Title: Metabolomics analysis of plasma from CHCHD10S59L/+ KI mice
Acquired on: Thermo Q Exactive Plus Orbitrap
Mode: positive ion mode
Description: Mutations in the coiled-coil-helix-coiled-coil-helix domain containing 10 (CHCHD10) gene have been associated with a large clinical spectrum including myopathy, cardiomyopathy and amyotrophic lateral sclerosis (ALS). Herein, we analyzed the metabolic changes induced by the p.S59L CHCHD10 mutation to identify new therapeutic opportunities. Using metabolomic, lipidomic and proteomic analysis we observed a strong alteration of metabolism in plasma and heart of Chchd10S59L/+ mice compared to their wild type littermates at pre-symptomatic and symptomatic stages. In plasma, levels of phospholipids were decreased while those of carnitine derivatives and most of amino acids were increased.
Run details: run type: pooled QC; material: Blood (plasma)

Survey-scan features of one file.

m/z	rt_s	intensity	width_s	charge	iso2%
828.813	367	4.5e5	5	-	-
88.076	367	7.6e5	3	-	-
128.071	368	9.3e5	3	-	-
558.859	368	5.2e5	8	-	-
80.949	368	1.8e6	16	-	-
352.899	368	1.7e6	7	-	-
281.905	368	8.1e5	4	-	-
82.946	368	6.7e5	6	-	-
583.326	369	4.3e5	2	-	-
713.289	369	3.9e5	2	-	-
645.301	369	6.7e5	2	1	-
128.071	369	1.1e6	2	-	-
623.319	369	9.0e5	2	1	-
91.981	370	1.4e6	12	-	-
227.043	370	6.4e5	6	-	-
90.986	371	5.2e5	4	-	-
365.107	372	4.7e5	4	-	-
74.097	372	5.1e5	2	-	-
332.040	373	1.1e6	3	-	-
310.058	373	1.1e6	3	1	-
400.027	373	6.9e5	3	-	-
123.056	373	6.0e5	1	-	-
378.008	373	7.3e5	2	-	-
288.076	373	4.6e5	3	-	-
141.066	374	2.0e6	2	1	-
310.020	374	1.3e6	2	-	-
288.038	374	1.3e6	2	1	-
266.056	374	1.2e6	2	1	-
270.065	374	9.3e5	3	1	-
753.953	374	4.0e5	7	-	-
149.060	374	4.6e5	2	-	-
61.041	375	7.7e5	3	-	-
288.218	375	1.3e6	2	1	-
74.097	375	7.5e5	3	-	-
414.014	375	1.2e6	7	-	-
278.038	375	1.1e6	7	1	-
617.977	375	6.7e5	8	-	-
482.001	376	1.1e6	7	-	-
549.989	376	9.9e5	8	1	-
86.061	376	4.9e5	1	-	-
685.965	376	4.4e5	7	-	-
397.112	376	3.9e5	5	1	-
83.061	376	1.1e6	2	-	-
118.066	376	1.1e6	7	1	-
149.060	376	6.4e5	6	1	-
465.100	376	5.7e5	4	1	-
61.041	377	8.8e5	2	-	-
72.082	377	7.4e5	19	-	-
131.050	377	4.1e5	6	1	-
60.045	378	4.4e5	31	-	-
191.082	378	4.8e5	2	1	-
61.041	379	8.4e5	1	-	-
83.061	379	1.3e6	6	-	-
567.239	379	1.2e6	3	1	-
286.177	380	1.1e6	2	1	-
274.202	380	5.4e5	3	1	-
308.159	380	5.1e5	3	1	-
198.975	380	7.1e5	2	-	-
86.097	380	7.0e5	4	-	-
248.126	381	1.5e6	4	1	-
172.134	381	4.6e5	32	-	-
559.333	381	9.4e5	3	1	-
312.108	382	7.5e5	3	1	-
252.075	382	1.3e6	3	1	-
289.101	382	1.2e6	2	1	-
124.087	382	5.0e5	21	-	-
186.161	382	4.7e5	2	-	-
136.112	382	8.2e5	9	1	-
150.128	382	6.1e5	13	-	-
74.061	382	5.9e5	32	-	-
366.276	382	4.8e5	2	1	-
577.413	382	4.2e5	2	1	-
222.149	382	4.1e5	4	-	-
113.071	383	8.3e5	1	-	-
317.184	383	6.5e5	2	1	-
140.071	383	6.5e5	3	-	-
362.242	383	6.0e5	2	1	-
196.145	383	5.3e5	2	-	-
295.203	383	4.9e5	2	1	-
130.159	383	3.9e5	17	1	-
181.109	383	1.5e6	2	1	-
282.230	383	9.8e5	2	1	-
158.154	383	5.2e5	15	-	-
171.150	383	4.2e5	30	-	-
88.076	383	1.8e6	30	1	-
158.118	383	1.4e6	3	1	-
61.041	383	9.9e5	5	-	-
237.197	383	5.0e5	3	-	-
152.107	383	4.9e5	2	-	-
283.112	383	5.8e5	2	1	-
85.065	383	4.8e5	2	-	-
282.280	383	4.2e5	18	-	-
130.123	383	4.0e5	2	-	-
223.142	384	1.8e6	3	1	-
114.092	384	5.9e5	24	-	-
129.103	384	4.9e5	2	-	-
61.041	384	8.9e5	7	-	-
172.170	384	7.3e5	2	1	-
86.061	384	6.0e5	10	-	-
118.087	384	2.4e6	34	-	-
176.129	384	1.2e6	2	1	-
70.066	385	4.1e5	31	-	-
237.158	385	6.2e5	5	1	-
173.079	385	4.6e5	15	-	-
104.108	386	4.4e5	21	-	-
74.097	386	1.1e6	27	-	-
319.151	386	9.9e5	3	1	-
364.122	386	7.6e5	2	1	-
498.351	386	4.5e5	3	-	-
543.428	386	4.1e5	4	1	-
80.949	387	8.6e5	4	-	-
497.348	387	1.6e6	3	-	-
475.366	387	1.4e6	4	1	5
301.213	387	7.0e5	6	1	-
288.171	388	5.8e5	3	1	-
146.118	389	4.6e5	3	-	-
246.207	389	1.5e6	3	1	-
150.078	389	7.9e5	3	1	-
86.061	389	6.2e5	4	-	-
312.041	392	2.5e6	9	1	-
492.252	392	5.0e5	4	1	-
397.131	392	7.3e5	8	-	-
427.391	392	4.3e5	4	1	-
329.143	392	8.0e5	8	1	-
215.176	392	6.4e5	5	-	-
80.949	393	8.9e5	12	-	-
61.041	394	7.4e5	10	-	-
244.054	394	3.9e5	9	-	-
128.071	395	1.7e6	58	-	-
364.122	395	6.8e5	6	-	-
114.092	395	4.8e5	3	-	-
210.111	395	4.7e5	3	-	-
246.207	396	1.6e6	3	-	-
273.218	396	6.5e5	5	1	-
72.082	397	6.0e5	6	-	-
120.081	397	6.8e5	6	-	-
86.061	397	6.1e5	6	-	-
116.108	398	1.8e6	4	1	-
362.021	398	7.3e5	5	-	-
338.245	399	2.3e6	6	1	2
360.227	400	1.0e6	4	1	-
147.044	400	9.7e5	6	1	-
72.082	400	8.4e5	5	1	-
172.095	400	7.0e5	5	-	-
421.341	400	5.2e5	3	1	-
123.045	400	2.0e6	6	-	-
131.090	400	5.4e5	20	-	-
95.050	400	4.4e5	6	-	-
119.050	400	1.6e6	6	-	-
249.160	400	5.8e5	3	1	-
124.087	400	4.1e5	8	-	-
106.087	401	1.6e6	36	-	-
86.061	401	5.3e5	13	-	-
118.066	401	4.8e5	7	-	-
122.097	401	2.0e6	12	-	-
526.294	401	1.4e6	4	1	5
399.360	401	4.3e5	5	1	-
242.020	401	1.5e6	2	1	7
192.040	402	8.5e5	2	1	8
437.315	402	1.1e6	2	1	6
258.900	402	5.3e5	2	-	-
61.041	402	7.1e5	3	-	-
123.928	403	4.3e5	1	-	-
208.014	403	3.1e6	8	-	-
425.917	404	5.6e5	5	1	-
210.012	404	5.4e5	8	-	-
123.928	404	9.7e5	1	-	-
112.896	405	1.6e6	5	-	-
123.928	405	1.1e6	2	-	-
358.836	405	8.2e5	14	-	-
61.041	405	5.7e5	2	-	-
444.795	405	5.0e5	14	-	-
442.797	406	1.5e6	14	-	-
190.912	406	1.2e6	16	-	-
610.721	406	7.6e5	12	-	-
188.069	406	6.1e5	10	-	-
79.991	406	4.5e5	9	-	-
546.729	406	2.4e6	7	-	-
526.759	406	1.7e6	13	-	-
462.767	406	1.4e6	8	1	12
210.883	406	1.2e6	8	-	-
528.757	406	8.1e5	12	-	-
694.683	406	5.7e5	12	-	-
280.819	406	5.6e5	15	-	-
778.645	406	4.4e5	8	-	-
612.719	406	4.0e5	13	-	-
216.064	406	9.3e5	10	-	-
630.691	406	8.4e5	7	-	-
714.653	406	7.8e5	6	1	28
126.921	406	7.3e5	9	-	-
61.041	406	5.6e5	3	-	-
109.917	406	4.1e5	7	-	-
564.250	406	3.9e5	6	1	-
796.617	407	2.5e6	7	-	-
294.844	407	2.3e6	8	1	-
798.616	407	7.0e5	8	-	-
293.849	407	7.8e5	7	-	-
461.773	408	4.9e5	7	-	-
696.681	408	4.0e5	9	-	-
502.294	409	5.4e5	5	1	-
